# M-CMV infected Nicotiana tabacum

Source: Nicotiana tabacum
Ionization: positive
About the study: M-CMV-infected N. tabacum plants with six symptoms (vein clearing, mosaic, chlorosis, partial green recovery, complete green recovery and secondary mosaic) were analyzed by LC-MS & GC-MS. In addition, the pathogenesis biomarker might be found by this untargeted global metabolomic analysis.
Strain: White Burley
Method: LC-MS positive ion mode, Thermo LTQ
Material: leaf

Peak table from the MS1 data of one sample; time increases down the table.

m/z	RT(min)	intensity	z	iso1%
266.0	2.83	1.1e5	1	14
312.2	2.84	9.5e4	-	-
252.1	2.85	2.4e5	1	12
257.2	2.85	1.6e5	1	16
340.3	2.86	8.0e4	1	30
188.1	2.87	2.2e5	-	-
288.1	2.88	3.7e5	1	13
293.2	2.88	8.2e4	1	22
388.3	2.89	3.3e5	1	24
204.1	2.89	2.9e5	-	-
222.1	2.90	7.7e4	-	-
312.1	2.91	1.5e5	1	17
700.1	2.91	1.3e5	1	32
217.2	2.93	8.3e4	-	-
365.2	2.95	1.4e5	1	20
377.3	2.96	2.1e5	1	23
124.0	2.96	9.6e4	-	-
244.1	2.99	9.2e6	1	10
246.0	2.99	8.9e6	1	10
488.9	2.99	4.7e5	1	26
486.9	2.99	2.5e5	-	-
490.8	2.99	2.5e5	1	16
488.0	2.99	1.8e5	-	-
268.1	2.99	9.8e4	1	18
266.1	2.99	9.8e4	1	20
488.6	3.00	3.3e5	-	-
304.1	3.01	8.2e4	-	-
198.1	3.03	2.0e5	-	-
219.1	3.03	8.5e4	-	-
196.1	3.03	7.7e5	-	-
197.0	3.03	6.7e5	-	-
432.3	3.03	4.2e5	1	21
213.0	3.03	1.8e5	-	-
214.1	3.03	1.3e5	-	-
218.1	3.03	1.0e5	-	-
406.2	3.05	2.4e5	1	22
411.4	3.05	7.8e4	-	-
370.2	3.08	1.6e5	1	17
162.0	3.09	8.5e4	-	-
401.0	3.11	1.1e5	-	-
218.1	3.12	9.4e4	-	-
201.1	3.15	9.1e4	-	-
95.6	3.16	4.3e5	-	-
476.4	3.16	2.6e5	1	19
537.1	3.16	2.4e5	1	26
238.3	3.17	2.1e5	-	-
87.0	3.20	9.1e4	-	-
97.8	3.22	1.5e5	-	-
234.1	3.22	7.8e6	1	11
217.1	3.22	1.2e6	1	12
455.0	3.22	7.0e5	1	23
449.7	3.22	4.1e5	-	-
239.1	3.22	4.0e5	1	12
139.1	3.22	7.7e4	-	-
448.9	3.22	7.5e4	-	-
205.0	3.24	2.5e5	1	16
95.8	3.25	7.3e5	-	-
188.1	3.25	5.9e5	-	-
210.1	3.25	1.5e5	1	17
397.0	3.25	8.9e4	1	20
214.0	3.25	8.4e4	-	-
266.1	3.26	6.7e5	1	12
271.2	3.26	1.3e5	-	-
172.1	3.27	1.9e5	-	-
189.0	3.27	1.2e5	-	-
520.4	3.28	1.6e5	1	29
236.1	3.30	3.4e6	1	10
241.1	3.30	3.2e5	-	-
218.8	3.30	1.6e5	-	-
159.1	3.30	1.1e5	-	-
225.1	3.32	1.2e5	-	-
242.0	3.32	8.7e4	-	-
321.1	3.33	2.1e5	1	20
338.0	3.33	1.1e5	1	24
343.3	3.33	8.1e4	1	29
239.2	3.35	8.6e4	-	-
302.2	3.37	9.2e4	-	-
564.4	3.38	1.0e5	1	32
321.1	3.39	1.4e5	1	20
96.7	3.41	4.3e6	-	-
473.5	3.43	3.3e5	1	30
270.1	3.43	1.8e5	1	22
151.1	3.45	2.0e6	1	14
150.2	3.45	1.7e5	-	-
301.2	3.45	8.0e4	-	-
197.1	3.46	3.3e5	-	-
192.0	3.46	2.9e5	1	14
214.0	3.46	2.8e5	1	16
93.0	3.52	1.5e5	-	-
389.4	3.55	1.1e6	-	-
390.4	3.55	5.5e5	1	31
569.7	3.56	9.3e4	-	-
218.2	3.58	1.2e6	1	15
199.0	3.59	7.9e6	1	14
198.0	3.60	2.8e7	-	-
181.2	3.60	5.3e6	-	-
203.1	3.60	4.4e6	-	-
182.2	3.60	1.5e6	1	14
204.1	3.60	1.2e6	1	16
378.0	3.60	4.0e5	-	-
384.0	3.60	3.4e5	1	31
378.8	3.60	2.7e5	1	30
136.1	3.60	1.7e5	-	-
361.0	3.60	1.3e5	1	33
233.1	3.60	1.0e5	-	-
180.2	3.60	1.0e6	-	-
135.1	3.60	7.4e5	-	-
383.0	3.60	5.7e5	-	-
377.0	3.60	2.7e5	-	-
179.2	3.60	1.8e5	-	-
360.6	3.60	1.7e5	-	-
446.0	3.60	9.0e4	-	-
610.6	3.60	8.8e4	-	-
611.9	3.60	8.7e4	-	-
415.2	3.60	8.2e4	-	-
197.2	3.61	3.2e6	-	-
202.2	3.61	4.3e5	-	-
376.6	3.61	1.7e5	-	-
382.1	3.61	1.5e5	-	-
357.3	3.63	1.0e5	-	-
841.4	3.63	8.8e4	1	53
262.3	3.64	4.5e5	1	17
241.9	3.64	1.5e5	1	20
225.1	3.64	7.9e4	-	-
322.2	3.66	9.3e4	1	22
174.2	3.67	7.5e4	-	-
379.4	3.70	1.0e5	-	-
95.9	3.74	8.5e5	-	-
371.1	3.75	2.0e5	1	17
393.3	3.75	1.2e5	1	25
280.2	3.76	2.6e5	1	18
401.4	3.76	1.1e5	-	-
285.2	3.76	1.0e5	1	23
95.6	3.77	2.9e5	-	-
522.4	3.77	2.9e5	-	-
523.5	3.77	2.0e5	1	44
839.2	3.77	1.2e5	1	48
316.0	3.82	1.9e5	1	22
190.0	3.82	8.3e4	-	-
321.2	3.82	8.2e4	1	26
150.1	3.83	8.6e5	-	-
151.1	3.83	2.4e5	-	-
166.9	3.83	1.9e5	-	-
182.0	3.83	1.6e5	-	-
180.0	3.84	3.3e5	-	-
378.2	3.86	8.9e4	1	41
254.1	3.87	1.6e5	1	17
473.6	3.90	1.4e5	-	-
473.9	3.90	2.0e5	1	22
457.1	3.90	1.3e5	1	25
373.2	3.92	8.7e4	1	23
194.1	3.92	3.0e5	-	-
228.0	3.93	2.5e5	1	18
233.1	3.93	1.4e5	-	-
206.1	3.97	8.4e5	1	10
211.1	3.97	2.6e5	1	17
205.2	3.97	1.3e5	-	-
189.0	3.97	1.2e5	-	-
196.0	3.99	1.6e5	-	-
319.0	3.99	4.1e5	-	-
301.3	3.99	2.2e5	-	-
320.0	3.99	2.0e5	-	-
324.3	3.99	1.8e5	-	-
302.2	3.99	1.5e5	-	-
325.3	3.99	1.0e5	1	33
625.1	3.99	8.8e4	-	-
626.1	3.99	8.4e4	1	45
318.1	4.00	8.3e4	-	-
221.9	4.01	3.2e5	1	17
195.1	4.01	1.3e5	-	-
172.2	4.01	1.3e5	-	-
173.1	4.01	8.4e4	-	-
190.1	4.02	2.7e5	1	15
227.2	4.02	1.7e5	-	-
204.1	4.02	8.6e4	-	-
823.3	4.06	4.7e5	1	44
95.6	4.06	3.4e5	-	-
845.5	4.07	1.5e5	1	34
181.0	4.11	6.0e5	-	-
404.4	4.11	7.8e4	1	33
821.2	4.12	1.8e5	1	58
838.1	4.12	1.6e5	1	47
244.0	4.12	9.7e4	-	-
843.4	4.12	8.4e4	1	56
96.0	4.16	9.6e5	-	-
105.8	4.16	1.1e5	-	-
548.2	4.17	4.6e5	1	49
209.0	4.17	3.3e5	1	17
553.5	4.17	1.1e5	1	54
547.6	4.17	9.5e4	-	-
520.1	4.17	8.0e4	1	30
95.6	4.18	3.7e5	-	-
348.1	4.19	9.6e4	1	20
278.3	4.20	5.8e6	1	24
591.1	4.20	9.8e4	1	35
342.2	4.22	1.5e5	1	27
407.2	4.22	9.5e4	1	27
402.1	4.22	9.4e4	1	25
195.2	4.22	2.2e5	-	-
217.1	4.22	8.9e4	-	-
212.0	4.23	1.9e6	1	21
309.2	4.25	9.0e4	1	17
549.2	4.27	1.0e5	1	53
450.3	4.28	9.1e5	1	24
455.4	4.28	5.5e5	1	22
96.1	4.29	1.6e6	-	-
268.1	4.29	8.5e4	1	26
954.5	4.29	8.5e4	1	64
246.3	4.32	3.7e5	1	19
359.3	4.34	1.4e5	1	35
488.1	4.34	1.3e5	1	22
290.4	4.35	1.4e5	1	23
190.0	4.35	1.1e5	-	-
357.4	4.36	8.1e4	-	-
352.1	4.36	7.6e4	1	29
372.1	4.37	1.0e5	1	25
220.1	4.38	1.1e5	1	18
304.1	4.38	9.8e4	-	-
807.4	4.45	2.2e6	1	47
829.5	4.45	6.3e5	1	43
95.6	4.47	3.7e5	-	-
954.5	4.48	1.2e5	1	81
291.2	4.51	1.1e5	1	19
363.3	4.51	8.1e4	1	32
347.3	4.52	1.1e5	1	36
96.1	4.52	1.1e6	-	-
403.3	4.54	1.1e5	1	32
230.1	4.55	9.0e4	-	-
374.1	4.55	1.6e5	1	19
476.3	4.57	1.3e5	1	44
470.3	4.57	2.1e6	1	24
475.3	4.57	6.7e5	1	26
394.2	4.57	6.6e5	1	23
453.4	4.57	8.7e4	1	26
399.4	4.58	2.5e5	1	25
288.1	4.60	2.5e5	1	23
293.2	4.60	1.8e5	1	21
805.3	4.61	1.7e5	1	47
433.6	4.61	5.5e5	1	47
226.1	4.62	8.2e6	-	-
227.0	4.62	2.6e6	1	17
209.2	4.62	1.0e6	-	-
231.1	4.62	4.3e5	-	-
208.3	4.62	3.5e5	-	-
210.2	4.62	3.3e5	1	15
232.2	4.62	1.3e5	1	19
490.1	4.64	7.3e5	1	25
495.3	4.64	1.6e5	1	25
502.1	4.66	2.7e5	1	28
507.5	4.66	1.3e5	1	35
256.0	4.66	8.7e4	-	-
525.5	4.66	7.6e4	-	-
331.1	4.67	4.6e5	-	-
332.1	4.67	2.5e5	1	30
314.3	4.67	1.5e5	-	-
268.3	4.67	1.2e5	-	-
336.3	4.67	1.1e5	-	-
330.3	4.67	1.0e5	-	-
315.3	4.67	8.5e4	-	-
436.2	4.70	8.8e4	1	29
235.2	4.71	1.1e5	-	-
389.3	4.71	7.8e4	-	-
525.4	4.71	7.7e4	1	29
95.7	4.72	4.7e5	-	-
223.1	4.72	9.3e4	-	-
234.1	4.74	7.5e4	-	-
502.1	4.75	4.0e5	1	27
507.5	4.75	2.5e5	1	28
216.0	4.77	1.5e6	1	12
199.1	4.77	5.6e5	1	15
805.4	4.77	4.9e5	1	50
221.2	4.77	2.4e5	1	17
827.5	4.77	1.2e5	-	-
828.5	4.77	1.1e5	-	-
274.4	4.81	1.8e6	1	16
318.5	4.81	4.2e5	1	21
527.5	4.81	7.9e4	1	31
362.6	4.82	7.6e4	-	-
346.1	4.82	3.7e6	1	19
351.3	4.82	9.0e5	1	22
213.1	4.82	1.3e5	-	-
311.1	4.82	1.2e5	1	27
158.1	4.83	2.3e5	-	-
310.1	4.83	8.4e4	-	-
244.1	4.85	5.3e5	1	24
266.2	4.85	1.9e5	1	20
230.3	4.85	3.3e5	1	23
288.3	4.87	2.2e5	1	22
290.4	4.87	1.0e5	-	-
186.2	4.88	5.1e5	1	17
228.2	4.88	3.1e5	1	18
450.3	4.88	1.4e5	1	26
282.3	4.88	1.3e5	1	24
372.1	4.92	1.2e5	-	-
377.4	4.92	1.1e5	1	22
287.3	4.92	9.3e4	-	-
345.4	4.92	8.9e4	-	-
288.4	4.92	5.9e5	1	14
304.3	4.92	1.9e5	-	-
340.1	4.92	9.8e4	1	32
393.4	4.94	7.3e5	1	26
95.6	4.94	3.9e5	-	-
195.1	4.94	8.7e4	-	-
388.0	4.95	8.3e5	1	18
356.1	4.95	2.7e5	-	-
303.3	4.95	2.5e5	-	-
291.3	4.95	2.0e5	1	22
347.6	4.95	1.5e5	-	-
762.4	4.95	1.3e5	-	-
197.1	4.95	1.0e5	-	-
404.1	4.95	3.0e6	1	26
348.2	4.95	1.5e6	1	21
353.4	4.95	4.5e5	1	36
409.3	4.95	3.2e5	1	27
790.4	4.95	2.6e5	1	44
778.8	4.95	1.7e5	1	64
794.9	4.95	1.1e5	1	35
683.1	4.95	1.1e5	1	48
213.1	4.95	9.6e4	-	-
677.9	4.95	8.8e4	-	-
779.2	4.96	1.5e5	1	72
773.5	4.96	1.3e5	-	-
734.3	4.96	1.1e5	1	32
225.2	4.96	1.1e5	-	-
778.4	4.96	9.7e4	-	-
302.4	4.99	2.6e5	-	-
346.4	4.99	1.3e5	-	-
502.2	4.99	2.0e5	1	30
507.5	4.99	1.9e5	1	23
183.1	5.01	8.0e4	-	-
316.4	5.03	4.1e5	1	22
356.1	5.04	9.1e5	1	23
361.4	5.04	4.5e5	1	25
311.2	5.04	2.2e5	-	-
284.4	5.06	4.5e5	1	22
328.2	5.06	2.8e5	1	27
330.3	5.06	1.8e5	1	27
333.4	5.06	9.9e4	-	-
432.0	5.06	8.5e4	-	-
275.2	5.08	3.8e5	1	21
312.2	5.08	7.8e4	-	-
626.1	5.09	9.3e4	1	37
631.4	5.09	8.9e4	1	37
715.6	5.11	7.8e4	1	38
509.5	5.11	7.7e4	1	32
337.2	5.12	5.3e5	-	-
332.1	5.12	9.3e5	1	22
331.5	5.12	1.1e5	-	-
436.2	5.12	9.1e4	-	-
659.5	5.12	9.1e4	1	23
294.2	5.13	8.9e4	-	-
432.1	5.13	4.0e6	1	21
437.4	5.13	6.6e5	1	29
851.1	5.13	3.2e5	-	-
248.1	5.13	2.3e5	-	-
759.1	5.13	1.1e5	1	52
751.5	5.13	9.4e4	-	-
847.3	5.13	8.7e4	1	30
338.2	5.14	1.9e5	1	26
303.3	5.14	1.7e5	-	-
305.2	5.14	1.7e5	1	24
343.3	5.14	1.6e5	-	-
652.2	5.14	1.2e5	1	27
234.1	5.14	9.4e4	-	-
640.1	5.16	9.8e5	1	33
645.5	5.16	8.5e5	1	35
95.8	5.16	5.2e5	-	-
275.2	5.16	9.0e4	-	-
328.2	5.18	1.5e5	1	28
287.3	5.19	1.0e5	-	-
244.1	5.21	4.2e5	1	14
370.1	5.21	2.7e5	1	28
687.5	5.21	1.8e5	1	38
407.5	5.21	1.4e5	1	32
249.2	5.21	8.9e4	-	-
699.7	5.22	1.2e5	1	41
195.1	5.22	8.2e4	-	-
369.6	5.22	7.7e4	-	-
591.5	5.22	1.6e5	1	40
654.2	5.23	1.6e6	1	33
659.5	5.23	1.2e6	1	31
324.5	5.24	8.5e6	1	22
323.6	5.24	2.0e6	-	-
346.4	5.24	1.1e6	1	32
669.4	5.24	5.2e5	1	57
646.5	5.24	4.6e5	-	-
648.4	5.24	4.5e5	-	-
668.5	5.24	3.1e5	-	-
345.4	5.24	2.1e5	-	-
322.4	5.24	2.0e5	-	-
378.1	5.24	1.4e5	1	20
645.5	5.24	1.1e5	-	-
377.4	5.24	1.0e5	-	-
343.4	5.24	8.2e4	-	-
296.2	5.25	1.4e5	1	33
235.2	5.26	1.0e5	-	-
340.2	5.26	3.6e5	1	23
701.5	5.27	1.8e5	1	39
671.6	5.27	9.7e4	1	49
86.8	5.28	4.3e5	-	-
